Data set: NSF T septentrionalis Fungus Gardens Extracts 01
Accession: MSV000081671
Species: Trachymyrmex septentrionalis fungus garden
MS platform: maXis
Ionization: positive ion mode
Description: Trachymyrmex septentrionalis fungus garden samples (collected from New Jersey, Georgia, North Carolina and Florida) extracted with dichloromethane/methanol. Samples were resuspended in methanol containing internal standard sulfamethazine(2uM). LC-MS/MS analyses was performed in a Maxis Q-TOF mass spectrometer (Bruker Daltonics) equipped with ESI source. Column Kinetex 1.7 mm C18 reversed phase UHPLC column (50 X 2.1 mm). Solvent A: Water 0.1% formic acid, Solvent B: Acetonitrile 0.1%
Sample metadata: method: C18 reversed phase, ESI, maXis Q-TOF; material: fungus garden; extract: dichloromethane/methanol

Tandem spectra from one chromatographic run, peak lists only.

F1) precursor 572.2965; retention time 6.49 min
195.0080: 21
236.0263: 11
317.1703: 11
337.2682: 21
359.2581: 13
404.9060: 12
439.2406: 15
457.2302: 100
458.2383: 41
459.2409: 9
475.9536: 10
491.1342: 10
526.2960: 12
570.4045: 12

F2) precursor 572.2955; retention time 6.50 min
194.9967: 13
218.0193: 14
223.0980: 12
255.0077: 15
314.2819: 13
337.2694: 19
338.2735: 22
413.9143: 13
439.2281: 31
446.2881: 18
457.2373: 100
458.2271: 16
472.4866: 14
478.2631: 19

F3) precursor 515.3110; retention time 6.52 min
313.2726: 20
449.1952: 3
459.2481: 100
460.2502: 5
478.2554: 5
478.3259: 22
479.3337: 6
485.7747: 4

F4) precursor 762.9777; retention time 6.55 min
184.0730: 43
337.0994: 20
459.2458: 32
497.3340: 31
515.3069: 38
515.8107: 43
517.3197: 20
517.6615: 19
518.3181: 100
539.2269: 20
575.5009: 50
632.4404: 21
662.2043: 23
760.5765: 21

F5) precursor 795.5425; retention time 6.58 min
196.0814: 4
301.2142: 5
319.2317: 6
429.2201: 4
480.3182: 4
495.3112: 4
496.2841: 4
497.2821: 31
498.2909: 18
500.3969: 4
600.0325: 4
613.2057: 4
684.0885: 5
795.5391: 100

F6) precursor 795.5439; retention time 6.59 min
223.0873: 3
241.1159: 4
341.2112: 3
388.1028: 3
431.1897: 3
450.2227: 4
493.1708: 3
497.2907: 18
498.3005: 10
499.2998: 5
525.2304: 3
612.7981: 3
752.3787: 3
795.5453: 100

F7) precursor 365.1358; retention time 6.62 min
228.0080: 33
231.1283: 37
258.1398: 38
284.2830: 38
284.3052: 50
285.0699: 40
286.1372: 29
299.9699: 34
308.2888: 35
309.3044: 39
329.1421: 100
330.0610: 35
333.0757: 47
347.1662: 84

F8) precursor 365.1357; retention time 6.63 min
220.0572: 45
237.0426: 32
243.0264: 33
261.1461: 35
283.1314: 38
284.2918: 20
308.3037: 25
311.1334: 30
328.8946: 19
329.1414: 57
347.1649: 20
365.1372: 100

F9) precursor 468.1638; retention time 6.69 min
205.0281: 12
229.1951: 9
271.0212: 12
286.0672: 10
286.0929: 10
295.0154: 9
306.0587: 23
307.0602: 35
339.0516: 100
341.0999: 9
356.0390: 10
409.0947: 9
415.1148: 9
465.2485: 28

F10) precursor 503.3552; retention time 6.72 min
178.1026: 6
201.1277: 6
205.0886: 6
286.0423: 6
320.7542: 7
337.3038: 5
347.1826: 5
357.2335: 5
362.7928: 5
362.9284: 5
453.2806: 5
484.9814: 5
489.3496: 5
503.3531: 100

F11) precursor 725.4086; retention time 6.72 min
212.0981: 19
213.1051: 19
260.0925: 16
375.2053: 13
380.0772: 14
389.2127: 14
475.1973: 18
529.1972: 21
547.9908: 14
573.1720: 15
628.2233: 14
651.0590: 13
723.4461: 14
725.4005: 100

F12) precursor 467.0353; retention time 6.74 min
198.9608: 9
242.9556: 15
294.9360: 10
300.0502: 100
301.0629: 21
302.0430: 20
311.0952: 15
333.1695: 12
345.0111: 10
352.1825: 10
407.2345: 9
430.0472: 10
447.0763: 12
450.2762: 13
